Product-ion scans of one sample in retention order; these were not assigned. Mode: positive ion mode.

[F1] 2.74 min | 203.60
{"peak_list": [[84.94, 3], [85.88, 16], [111.92, 11], [128.98, 100], [132.03, 6], [156.89, 18], [157.94, 3], [158.88, 3], [160.92, 3], [161.87, 4], [172.90, 5], [174.93, 14], [184.97, 23], [185.97, 4]]}

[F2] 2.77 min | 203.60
{"peak_list": [[85.89, 17], [111.93, 12], [128.98, 100], [131.94, 6], [146.92, 3], [156.88, 20], [157.96, 4], [158.88, 5], [160.99, 3], [161.87, 5], [172.92, 4], [174.93, 14], [184.95, 28], [185.93, 4]]}

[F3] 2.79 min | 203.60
{"peak_list": [[85.89, 19], [111.95, 11], [128.98, 100], [131.93, 8], [146.90, 4], [156.89, 23], [157.92, 5], [158.89, 4], [160.94, 4], [161.85, 7], [172.87, 6], [174.90, 16], [184.95, 32], [185.95, 6]]}

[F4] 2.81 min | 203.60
{"peak_list": [[85.89, 16], [111.96, 12], [128.96, 100], [131.91, 6], [146.93, 4], [156.90, 21], [157.93, 4], [158.90, 4], [160.96, 4], [161.86, 5], [172.89, 5], [174.94, 14], [184.93, 27], [185.95, 5]]}

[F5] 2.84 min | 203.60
{"peak_list": [[85.89, 15], [111.95, 11], [128.98, 100], [131.96, 7], [147.00, 3], [156.90, 17], [157.93, 3], [158.91, 4], [161.01, 3], [161.91, 5], [172.83, 5], [174.94, 14], [184.92, 25], [185.92, 4]]}

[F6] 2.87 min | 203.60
{"peak_list": [[84.87, 3], [85.89, 12], [111.94, 11], [128.99, 100], [131.96, 4], [156.89, 14], [157.92, 3], [158.87, 3], [160.95, 3], [161.88, 3], [172.89, 4], [174.96, 13], [184.96, 22], [185.93, 3]]}

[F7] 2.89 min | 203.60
{"peak_list": [[85.90, 14], [111.92, 11], [128.98, 100], [131.95, 5], [146.93, 3], [156.91, 17], [157.91, 3], [158.90, 4], [160.96, 3], [161.88, 4], [172.99, 4], [174.94, 14], [184.96, 25], [185.94, 4]]}

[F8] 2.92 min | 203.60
{"peak_list": [[84.83, 4], [85.89, 16], [111.97, 11], [128.96, 100], [131.91, 5], [156.91, 26], [157.95, 5], [158.93, 6], [160.97, 4], [161.83, 5], [172.87, 6], [174.91, 19], [184.95, 31], [186.01, 6]]}

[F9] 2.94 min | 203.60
{"peak_list": [[85.88, 14], [111.95, 11], [128.99, 100], [132.05, 5], [146.91, 3], [156.89, 20], [158.04, 3], [158.91, 4], [160.96, 4], [161.88, 5], [172.89, 5], [174.93, 16], [184.95, 26], [185.90, 4]]}

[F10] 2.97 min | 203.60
{"peak_list": [[85.89, 13], [111.94, 11], [128.98, 100], [131.96, 6], [146.92, 3], [156.91, 17], [157.95, 4], [158.89, 4], [160.96, 3], [161.88, 3], [172.91, 4], [174.91, 14], [184.93, 24], [185.94, 4]]}

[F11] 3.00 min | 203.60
{"peak_list": [[85.97, 17], [111.94, 11], [115.91, 4], [128.97, 100], [131.93, 6], [146.92, 4], [156.92, 23], [158.99, 6], [161.01, 5], [161.83, 6], [172.84, 7], [174.91, 18], [184.95, 30], [185.92, 4]]}

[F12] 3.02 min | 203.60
{"peak_list": [[84.82, 4], [85.89, 18], [111.97, 10], [128.96, 100], [131.93, 6], [156.92, 23], [157.96, 5], [158.92, 5], [160.96, 4], [161.85, 7], [172.85, 6], [174.90, 18], [184.93, 32], [186.00, 5]]}

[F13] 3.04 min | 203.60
{"peak_list": [[85.90, 16], [111.93, 11], [128.97, 100], [131.95, 7], [147.00, 3], [156.89, 19], [157.94, 4], [158.98, 4], [160.94, 4], [161.87, 5], [172.89, 5], [174.93, 16], [184.93, 29], [185.96, 4]]}

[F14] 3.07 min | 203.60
{"peak_list": [[85.90, 14], [111.93, 11], [128.99, 100], [131.97, 5], [146.94, 3], [156.88, 17], [157.89, 3], [158.85, 4], [160.96, 3], [161.94, 4], [172.83, 5], [174.93, 14], [184.98, 27], [185.96, 4]]}

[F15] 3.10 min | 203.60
{"peak_list": [[84.84, 3], [85.90, 17], [111.95, 11], [128.98, 100], [132.02, 6], [146.91, 3], [156.90, 17], [157.92, 4], [159.02, 4], [161.88, 6], [172.86, 5], [174.93, 12], [184.94, 26], [185.93, 4]]}

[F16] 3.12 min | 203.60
{"peak_list": [[84.80, 3], [85.87, 14], [111.93, 11], [128.98, 100], [131.95, 5], [156.92, 19], [158.00, 3], [158.90, 4], [160.96, 4], [161.85, 5], [172.90, 5], [174.92, 16], [184.93, 28], [186.04, 5]]}

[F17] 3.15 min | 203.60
{"peak_list": [[85.89, 16], [111.95, 11], [116.01, 3], [128.99, 100], [131.93, 6], [146.91, 4], [156.88, 20], [157.91, 4], [158.90, 5], [161.87, 5], [172.92, 4], [174.91, 17], [184.94, 29], [185.92, 4]]}

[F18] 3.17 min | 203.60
{"peak_list": [[85.90, 18], [111.94, 11], [128.99, 100], [131.94, 6], [146.91, 4], [156.87, 22], [157.93, 5], [158.89, 5], [160.93, 4], [161.85, 6], [172.91, 6], [174.94, 17], [184.97, 31], [186.04, 5]]}

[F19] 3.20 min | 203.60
{"peak_list": [[85.89, 13], [111.94, 11], [128.97, 100], [131.96, 5], [147.00, 3], [156.89, 17], [158.03, 3], [158.93, 3], [160.97, 4], [161.90, 4], [172.88, 5], [174.92, 16], [184.93, 24], [185.93, 5]]}

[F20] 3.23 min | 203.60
{"peak_list": [[85.89, 17], [111.95, 10], [128.98, 100], [131.91, 6], [146.93, 4], [156.90, 22], [157.92, 4], [159.01, 5], [160.93, 4], [161.86, 5], [172.87, 6], [174.91, 19], [184.94, 27], [185.93, 5]]}

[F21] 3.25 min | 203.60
{"peak_list": [[85.89, 12], [111.96, 11], [128.99, 100], [131.95, 4], [147.01, 3], [156.90, 17], [157.92, 3], [158.89, 4], [160.97, 3], [161.88, 4], [172.91, 4], [174.95, 13], [184.95, 24], [186.01, 4]]}

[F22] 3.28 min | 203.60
{"peak_list": [[84.83, 3], [85.89, 12], [111.96, 10], [128.96, 100], [131.94, 5], [146.95, 3], [156.91, 15], [159.02, 4], [160.96, 3], [161.86, 4], [172.91, 5], [174.91, 13], [184.95, 23], [186.05, 4]]}

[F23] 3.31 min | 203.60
{"peak_list": [[84.82, 4], [85.87, 15], [111.93, 11], [128.96, 100], [131.92, 6], [146.93, 4], [156.90, 20], [157.91, 4], [158.91, 5], [161.88, 6], [172.88, 6], [174.93, 17], [184.92, 28], [185.93, 5]]}

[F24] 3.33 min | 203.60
{"peak_list": [[85.88, 12], [111.97, 11], [128.98, 100], [132.03, 4], [146.90, 3], [156.90, 14], [157.93, 3], [158.99, 3], [160.94, 3], [161.87, 4], [172.89, 4], [174.95, 13], [184.94, 23], [185.93, 4]]}

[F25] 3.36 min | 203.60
{"peak_list": [[85.89, 14], [111.95, 11], [128.98, 100], [131.93, 5], [146.89, 3], [156.90, 18], [157.94, 4], [158.88, 4], [160.98, 4], [161.88, 6], [172.88, 7], [174.92, 15], [184.93, 27], [185.94, 5]]}

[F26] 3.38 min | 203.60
{"peak_list": [[84.85, 2], [85.89, 11], [111.95, 11], [128.99, 100], [131.96, 4], [147.01, 3], [156.90, 13], [157.91, 2], [160.97, 2], [161.87, 3], [172.94, 3], [174.91, 10], [184.95, 19], [185.94, 3]]}

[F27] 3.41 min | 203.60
{"peak_list": [[85.89, 10], [111.96, 12], [128.98, 100], [131.95, 4], [156.92, 9], [157.93, 2], [160.96, 2], [161.88, 3], [172.95, 3], [174.93, 7], [184.93, 15], [186.02, 3]]}

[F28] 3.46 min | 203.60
{"peak_list": [[85.87, 9], [111.95, 11], [128.97, 100], [131.96, 3], [156.90, 15], [157.96, 2], [158.89, 2], [160.95, 2], [161.87, 3], [172.85, 3], [174.93, 9], [184.94, 16], [185.94, 3]]}

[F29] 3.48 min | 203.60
{"peak_list": [[85.91, 11], [111.93, 11], [129.00, 100], [131.94, 4], [156.90, 15], [157.92, 2], [158.97, 2], [161.86, 4], [172.82, 4], [174.92, 9], [184.95, 17], [185.97, 4]]}

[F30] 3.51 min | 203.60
{"peak_list": [[85.88, 14], [111.99, 11], [116.00, 3], [128.96, 100], [131.93, 5], [156.90, 17], [157.93, 3], [159.00, 3], [160.93, 2], [161.84, 4], [172.83, 4], [174.92, 10], [184.94, 18], [185.93, 4]]}

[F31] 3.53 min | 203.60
{"peak_list": [[85.89, 14], [111.94, 11], [128.98, 100], [131.93, 6], [146.91, 3], [156.90, 18], [157.90, 3], [158.90, 3], [160.94, 3], [161.95, 4], [172.87, 4], [174.93, 12], [184.96, 21], [185.91, 4]]}

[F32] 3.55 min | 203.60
{"peak_list": [[85.88, 19], [111.94, 10], [128.97, 100], [131.92, 6], [146.91, 3], [156.91, 19], [157.93, 3], [158.95, 4], [160.98, 4], [161.88, 4], [172.84, 4], [174.91, 14], [184.93, 26], [186.00, 5]]}

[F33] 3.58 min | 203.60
{"peak_list": [[85.88, 22], [111.97, 11], [128.97, 100], [131.91, 7], [147.01, 6], [156.91, 21], [157.95, 5], [159.02, 6], [161.00, 6], [161.98, 6], [172.90, 7], [174.92, 23], [184.92, 42], [185.91, 6]]}

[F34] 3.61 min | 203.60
{"peak_list": [[85.90, 32], [112.03, 12], [119.87, 9], [128.99, 100], [131.95, 10], [156.90, 35], [157.91, 11], [158.98, 11], [160.94, 10], [161.85, 15], [172.92, 14], [174.95, 42], [184.96, 70], [185.92, 13]]}

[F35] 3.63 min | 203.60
{"peak_list": [[84.84, 10], [85.97, 26], [111.92, 11], [119.97, 10], [128.98, 94], [147.03, 13], [156.88, 39], [158.92, 12], [160.95, 17], [161.85, 15], [172.91, 19], [174.92, 54], [184.97, 100], [186.02, 14]]}

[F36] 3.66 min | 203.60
{"peak_list": [[84.90, 10], [85.99, 21], [119.88, 11], [128.96, 85], [146.93, 11], [156.91, 37], [157.92, 10], [158.87, 16], [160.94, 13], [161.87, 14], [172.90, 18], [174.95, 55], [184.96, 100], [185.92, 13]]}

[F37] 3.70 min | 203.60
{"peak_list": [[84.81, 10], [85.95, 12], [119.85, 8], [128.94, 57], [146.94, 14], [156.91, 34], [157.96, 9], [158.88, 17], [160.99, 15], [161.87, 16], [172.84, 18], [174.89, 49], [184.94, 100], [185.99, 11]]}

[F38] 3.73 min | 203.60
{"peak_list": [[84.90, 9], [85.89, 11], [119.97, 8], [128.97, 46], [146.96, 14], [156.88, 31], [158.90, 17], [160.96, 13], [161.86, 17], [172.84, 15], [174.92, 53], [175.88, 7], [184.95, 100], [186.01, 10]]}

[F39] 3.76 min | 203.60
{"peak_list": [[84.83, 9], [86.01, 8], [119.87, 10], [128.95, 35], [130.96, 8], [146.94, 13], [156.90, 33], [158.90, 15], [160.98, 16], [161.95, 16], [172.89, 16], [174.92, 54], [184.93, 100], [185.89, 12]]}

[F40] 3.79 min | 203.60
{"peak_list": [[84.83, 9], [119.89, 8], [128.96, 30], [130.86, 7], [146.93, 14], [156.89, 29], [157.95, 8], [158.90, 16], [160.96, 14], [161.86, 16], [172.92, 15], [174.91, 57], [184.95, 100], [185.90, 9]]}

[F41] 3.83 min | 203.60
{"peak_list": [[84.85, 8], [119.98, 7], [128.98, 24], [130.90, 7], [146.91, 13], [156.89, 30], [157.93, 6], [158.91, 16], [160.97, 15], [161.90, 19], [172.89, 17], [174.94, 54], [184.91, 100], [186.00, 10]]}

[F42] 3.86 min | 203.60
{"peak_list": [[84.83, 11], [119.88, 10], [128.94, 25], [130.98, 7], [146.94, 11], [156.89, 30], [157.97, 7], [158.89, 17], [160.95, 11], [161.85, 18], [172.90, 17], [174.91, 57], [184.95, 100], [186.02, 10]]}

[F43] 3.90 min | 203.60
{"peak_list": [[84.91, 8], [119.98, 8], [128.96, 20], [130.97, 7], [146.92, 10], [156.90, 28], [157.90, 7], [158.88, 16], [160.94, 15], [161.85, 16], [172.91, 15], [174.94, 56], [184.94, 100], [185.91, 9]]}

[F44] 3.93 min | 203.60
{"peak_list": [[84.90, 8], [120.01, 6], [128.94, 19], [130.87, 7], [132.92, 6], [146.93, 12], [156.90, 29], [158.92, 16], [160.96, 13], [161.85, 19], [172.86, 17], [174.92, 52], [184.93, 100], [186.01, 9]]}

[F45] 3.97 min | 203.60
{"peak_list": [[84.80, 6], [128.94, 17], [130.95, 7], [132.93, 6], [146.95, 14], [156.89, 29], [158.90, 16], [160.97, 14], [161.85, 19], [172.85, 15], [174.93, 59], [184.94, 100], [185.92, 7], [194.05, 6]]}

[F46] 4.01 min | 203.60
{"peak_list": [[84.90, 9], [119.89, 9], [128.95, 22], [130.96, 6], [133.03, 7], [146.93, 14], [156.91, 28], [158.91, 14], [160.98, 14], [161.87, 17], [172.99, 17], [174.93, 62], [184.94, 100], [186.00, 10]]}

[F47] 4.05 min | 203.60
{"peak_list": [[84.83, 10], [119.89, 10], [128.95, 21], [130.89, 7], [132.94, 6], [146.95, 13], [156.87, 32], [158.87, 15], [160.94, 14], [161.85, 17], [172.90, 18], [174.93, 63], [184.97, 100], [185.93, 9]]}

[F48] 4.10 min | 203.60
{"peak_list": [[84.92, 10], [119.90, 9], [128.94, 24], [130.97, 6], [142.93, 7], [146.94, 15], [156.91, 32], [158.89, 16], [160.94, 16], [161.85, 19], [172.96, 15], [174.92, 65], [184.94, 100], [185.91, 10]]}

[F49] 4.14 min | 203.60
{"peak_list": [[84.90, 7], [119.98, 7], [128.92, 21], [130.85, 7], [132.88, 7], [146.94, 13], [156.90, 30], [158.92, 19], [160.96, 16], [161.85, 17], [172.81, 16], [174.91, 57], [184.94, 100], [185.88, 9]]}

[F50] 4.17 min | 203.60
{"peak_list": [[84.91, 7], [119.87, 6], [128.93, 19], [130.99, 7], [132.90, 6], [146.95, 11], [156.89, 30], [158.91, 15], [160.94, 13], [161.84, 19], [172.82, 14], [174.91, 51], [184.95, 100], [185.92, 8]]}

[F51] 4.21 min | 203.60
{"peak_list": [[84.93, 8], [119.97, 6], [128.94, 22], [130.99, 8], [132.96, 7], [146.96, 13], [156.87, 31], [158.87, 16], [160.93, 14], [161.85, 18], [172.84, 17], [174.94, 56], [184.95, 100], [185.93, 8]]}

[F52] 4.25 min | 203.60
{"peak_list": [[84.84, 8], [120.00, 7], [128.96, 22], [130.94, 7], [147.00, 13], [156.89, 31], [158.00, 6], [158.90, 15], [160.95, 15], [161.87, 16], [172.89, 13], [174.95, 59], [184.93, 100], [185.98, 8]]}

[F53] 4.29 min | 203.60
{"peak_list": [[84.82, 7], [120.00, 6], [128.96, 22], [130.87, 7], [143.00, 6], [146.92, 12], [156.90, 29], [158.91, 15], [160.97, 15], [161.87, 16], [172.85, 15], [174.95, 60], [184.93, 100], [185.90, 8]]}

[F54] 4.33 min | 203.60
{"peak_list": [[84.82, 8], [119.88, 6], [128.95, 20], [130.86, 9], [133.03, 6], [146.93, 13], [156.89, 32], [158.91, 16], [160.96, 14], [161.84, 20], [172.87, 18], [174.92, 61], [184.93, 100], [186.01, 8]]}

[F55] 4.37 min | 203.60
{"peak_list": [[84.90, 8], [119.95, 7], [128.95, 20], [130.84, 8], [147.04, 12], [156.90, 34], [157.93, 8], [158.88, 15], [160.97, 16], [161.87, 22], [172.83, 17], [174.91, 58], [184.94, 100], [186.00, 9]]}

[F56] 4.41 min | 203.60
{"peak_list": [[84.82, 7], [128.96, 17], [130.98, 7], [132.95, 7], [147.03, 10], [156.87, 29], [157.91, 6], [158.87, 13], [160.94, 13], [161.83, 20], [172.87, 18], [174.95, 52], [184.95, 100], [186.01, 9]]}

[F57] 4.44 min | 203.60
{"peak_list": [[84.83, 9], [120.00, 6], [128.94, 16], [130.84, 7], [146.92, 10], [156.91, 27], [157.95, 6], [158.90, 13], [160.96, 14], [161.86, 17], [172.85, 15], [174.92, 56], [184.93, 100], [186.01, 10]]}

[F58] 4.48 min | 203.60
{"peak_list": [[84.93, 8], [119.97, 7], [128.95, 20], [130.98, 7], [146.94, 14], [156.89, 30], [157.91, 6], [158.88, 17], [160.97, 15], [161.87, 17], [172.85, 17], [174.93, 54], [184.94, 100], [186.00, 10]]}

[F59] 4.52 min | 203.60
{"peak_list": [[84.83, 10], [119.92, 10], [128.94, 22], [130.88, 7], [132.92, 7], [146.92, 13], [156.91, 26], [158.91, 15], [161.00, 17], [161.88, 15], [172.94, 17], [174.96, 64], [184.92, 100], [185.90, 9]]}

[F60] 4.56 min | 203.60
{"peak_list": [[84.82, 8], [119.89, 7], [128.93, 16], [130.86, 7], [132.93, 7], [146.96, 12], [156.90, 30], [158.91, 16], [160.96, 13], [161.87, 19], [172.84, 16], [174.91, 60], [184.93, 100], [185.96, 9]]}

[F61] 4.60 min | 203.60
{"peak_list": [[84.93, 8], [119.95, 6], [128.93, 16], [130.87, 7], [132.96, 7], [146.95, 14], [156.90, 31], [158.88, 18], [160.96, 17], [161.86, 18], [172.87, 16], [174.93, 58], [184.95, 100], [186.01, 9]]}

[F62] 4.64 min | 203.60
{"peak_list": [[84.93, 8], [119.86, 8], [129.02, 16], [130.84, 8], [146.94, 11], [156.90, 32], [157.93, 6], [158.89, 16], [160.96, 16], [161.86, 19], [172.84, 19], [174.96, 58], [184.94, 100], [185.99, 8]]}

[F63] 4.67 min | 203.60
{"peak_list": [[84.92, 11], [119.91, 10], [128.95, 20], [132.95, 8], [142.92, 7], [146.94, 15], [156.89, 28], [158.88, 17], [160.93, 16], [161.87, 18], [172.99, 17], [174.97, 62], [184.96, 100], [185.99, 11]]}

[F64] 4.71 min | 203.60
{"peak_list": [[84.85, 9], [119.87, 9], [128.93, 20], [133.02, 8], [143.04, 8], [146.96, 13], [156.90, 27], [158.88, 14], [160.96, 17], [161.87, 14], [172.91, 17], [174.94, 65], [184.94, 100], [185.93, 8]]}

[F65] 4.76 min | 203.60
{"peak_list": [[84.83, 8], [119.91, 7], [128.93, 15], [130.87, 6], [146.94, 13], [156.91, 29], [157.90, 6], [158.88, 15], [160.97, 16], [161.87, 18], [172.89, 17], [174.93, 56], [184.93, 100], [185.99, 9]]}

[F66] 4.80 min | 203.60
{"peak_list": [[84.93, 8], [119.90, 6], [128.95, 13], [130.86, 9], [132.93, 7], [146.95, 13], [156.89, 30], [158.88, 16], [160.92, 15], [161.84, 20], [172.86, 16], [174.93, 58], [184.96, 100], [186.00, 8]]}

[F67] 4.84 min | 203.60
{"peak_list": [[84.85, 6], [128.91, 12], [130.96, 8], [133.00, 6], [143.04, 6], [146.96, 11], [156.89, 27], [158.90, 14], [160.97, 15], [161.85, 18], [172.87, 16], [174.95, 54], [184.94, 100], [186.00, 8]]}

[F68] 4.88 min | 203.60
{"peak_list": [[84.82, 10], [119.91, 9], [128.91, 15], [130.97, 6], [133.04, 7], [146.91, 15], [156.89, 28], [158.90, 16], [160.97, 15], [161.88, 16], [172.88, 18], [174.94, 60], [184.93, 100], [185.89, 10]]}

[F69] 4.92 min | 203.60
{"peak_list": [[84.91, 8], [119.87, 7], [129.03, 14], [132.96, 7], [146.95, 14], [156.89, 28], [157.97, 6], [158.88, 17], [160.96, 16], [161.87, 18], [172.90, 18], [174.94, 62], [184.94, 100], [186.01, 8]]}

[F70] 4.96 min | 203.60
{"peak_list": [[84.90, 10], [119.89, 9], [128.92, 13], [132.99, 7], [146.93, 16], [156.92, 28], [157.98, 6], [158.89, 15], [161.00, 18], [161.89, 16], [172.89, 19], [174.95, 67], [184.94, 100], [185.92, 10]]}

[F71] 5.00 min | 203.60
{"peak_list": [[84.80, 8], [128.98, 12], [130.94, 8], [132.89, 8], [142.90, 6], [146.95, 14], [156.91, 31], [158.91, 18], [161.01, 16], [161.87, 19], [172.83, 17], [174.93, 61], [184.91, 100], [185.88, 8]]}

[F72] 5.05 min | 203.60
{"peak_list": [[84.91, 7], [119.92, 6], [128.92, 12], [130.94, 7], [132.93, 6], [146.93, 14], [156.88, 28], [158.89, 15], [160.98, 17], [161.85, 17], [172.87, 15], [174.92, 61], [184.93, 100], [185.90, 8]]}

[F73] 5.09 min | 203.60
{"peak_list": [[84.82, 6], [119.88, 6], [128.92, 10], [130.86, 7], [132.93, 7], [146.94, 13], [156.89, 24], [158.90, 14], [160.96, 15], [161.86, 16], [172.83, 14], [174.92, 53], [184.95, 100], [186.00, 9]]}

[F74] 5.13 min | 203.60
{"peak_list": [[84.85, 9], [119.88, 7], [128.91, 13], [130.86, 7], [133.02, 7], [146.94, 14], [156.90, 23], [158.98, 15], [160.96, 16], [161.84, 15], [172.97, 16], [174.91, 57], [184.95, 100], [185.94, 9]]}

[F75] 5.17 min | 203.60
{"peak_list": [[84.84, 11], [119.88, 11], [129.02, 14], [133.02, 8], [146.95, 15], [156.90, 26], [158.88, 13], [160.95, 16], [161.88, 15], [172.90, 17], [174.96, 64], [176.03, 7], [184.95, 100], [185.91, 10]]}

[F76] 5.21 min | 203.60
{"peak_list": [[84.91, 9], [119.87, 8], [128.90, 11], [130.95, 7], [132.94, 7], [146.97, 15], [156.88, 29], [158.91, 16], [160.98, 17], [161.86, 16], [172.89, 17], [174.93, 68], [184.93, 100], [185.93, 10]]}

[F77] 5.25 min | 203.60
{"peak_list": [[84.84, 11], [120.00, 11], [128.94, 13], [142.92, 8], [146.94, 15], [156.90, 25], [157.93, 7], [158.89, 14], [160.97, 17], [161.89, 16], [172.91, 20], [174.96, 58], [184.96, 100], [186.03, 10]]}

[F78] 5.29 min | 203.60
{"peak_list": [[84.85, 8], [119.87, 8], [128.92, 11], [130.88, 7], [133.04, 7], [147.03, 15], [156.91, 28], [158.88, 15], [160.97, 16], [161.86, 16], [172.89, 15], [174.93, 63], [184.94, 100], [186.02, 9]]}

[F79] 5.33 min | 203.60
{"peak_list": [[84.85, 9], [119.87, 7], [128.91, 13], [130.86, 7], [133.03, 7], [146.95, 15], [156.92, 28], [159.00, 16], [160.98, 16], [161.87, 17], [172.84, 16], [174.92, 58], [184.94, 100], [185.91, 9]]}

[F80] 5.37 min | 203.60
{"peak_list": [[84.81, 8], [119.88, 6], [128.90, 11], [130.87, 7], [132.94, 7], [146.93, 14], [156.88, 28], [158.90, 17], [160.97, 15], [161.88, 17], [172.88, 15], [174.94, 60], [184.91, 100], [185.92, 8]]}

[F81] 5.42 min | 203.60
{"peak_list": [[84.85, 8], [119.99, 7], [128.93, 11], [130.85, 8], [133.00, 7], [146.93, 14], [156.90, 29], [158.90, 16], [160.95, 14], [161.87, 19], [172.87, 17], [174.94, 58], [184.91, 100], [185.89, 8]]}

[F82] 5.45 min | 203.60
{"peak_list": [[84.83, 9], [119.99, 7], [128.90, 11], [130.86, 6], [147.04, 14], [156.91, 28], [157.96, 7], [158.99, 17], [160.97, 14], [161.88, 16], [172.85, 15], [174.92, 57], [184.94, 100], [185.90, 10]]}

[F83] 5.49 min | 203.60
{"peak_list": [[84.91, 7], [119.89, 8], [128.98, 10], [130.86, 7], [133.00, 7], [146.94, 13], [156.90, 28], [158.93, 15], [161.01, 17], [161.89, 17], [172.94, 16], [174.92, 59], [184.93, 100], [185.91, 10]]}

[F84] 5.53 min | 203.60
{"peak_list": [[84.82, 8], [128.91, 10], [130.96, 8], [132.92, 7], [146.95, 12], [156.89, 29], [157.93, 7], [158.88, 17], [160.94, 16], [161.86, 19], [172.88, 18], [174.92, 58], [184.93, 100], [185.89, 10]]}

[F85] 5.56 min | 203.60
{"peak_list": [[84.83, 9], [119.88, 9], [128.88, 11], [130.87, 6], [132.99, 7], [146.94, 13], [156.91, 27], [158.92, 16], [160.99, 19], [161.89, 16], [172.89, 15], [174.92, 63], [184.94, 100], [185.92, 8]]}

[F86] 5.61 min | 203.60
{"peak_list": [[84.82, 8], [119.89, 7], [128.91, 11], [130.84, 8], [133.02, 7], [146.92, 12], [156.88, 28], [158.90, 16], [160.96, 13], [161.87, 18], [172.87, 19], [174.92, 62], [184.91, 100], [185.88, 8]]}

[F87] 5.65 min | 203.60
{"peak_list": [[84.90, 7], [119.91, 7], [128.98, 10], [130.87, 7], [133.01, 7], [146.94, 13], [156.90, 27], [158.90, 15], [160.97, 14], [161.87, 17], [172.85, 16], [174.93, 63], [184.94, 100], [186.00, 8]]}

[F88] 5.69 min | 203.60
{"peak_list": [[84.84, 9], [119.91, 8], [128.99, 10], [130.88, 6], [147.00, 11], [156.91, 27], [157.92, 6], [158.89, 15], [160.96, 14], [161.87, 19], [172.86, 17], [174.93, 56], [184.93, 100], [185.99, 10]]}

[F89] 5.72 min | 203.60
{"peak_list": [[84.83, 9], [119.91, 6], [128.92, 10], [130.95, 9], [133.03, 7], [146.95, 13], [156.89, 27], [158.91, 16], [160.97, 15], [161.87, 17], [172.85, 16], [174.94, 65], [184.93, 100], [185.87, 9]]}

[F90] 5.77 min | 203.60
{"peak_list": [[84.84, 6], [120.01, 6], [128.91, 9], [130.97, 8], [133.04, 6], [146.93, 14], [156.89, 29], [159.01, 16], [160.97, 15], [161.87, 19], [172.87, 17], [174.95, 62], [184.94, 100], [185.89, 7]]}

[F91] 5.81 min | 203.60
{"peak_list": [[84.91, 7], [119.91, 6], [128.99, 9], [130.87, 8], [132.92, 7], [146.92, 13], [156.89, 25], [158.91, 17], [160.98, 15], [161.87, 18], [172.87, 16], [174.93, 62], [184.96, 100], [185.89, 8]]}

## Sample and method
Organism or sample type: Hirudo medicinalis
Instrument: LTQ FT
Sample: material: P cell in ganglion; method: targeted MS/MS
Dataset: Leech Ganglia small metabolites nanoDESI-MS/MS and Standards
Repository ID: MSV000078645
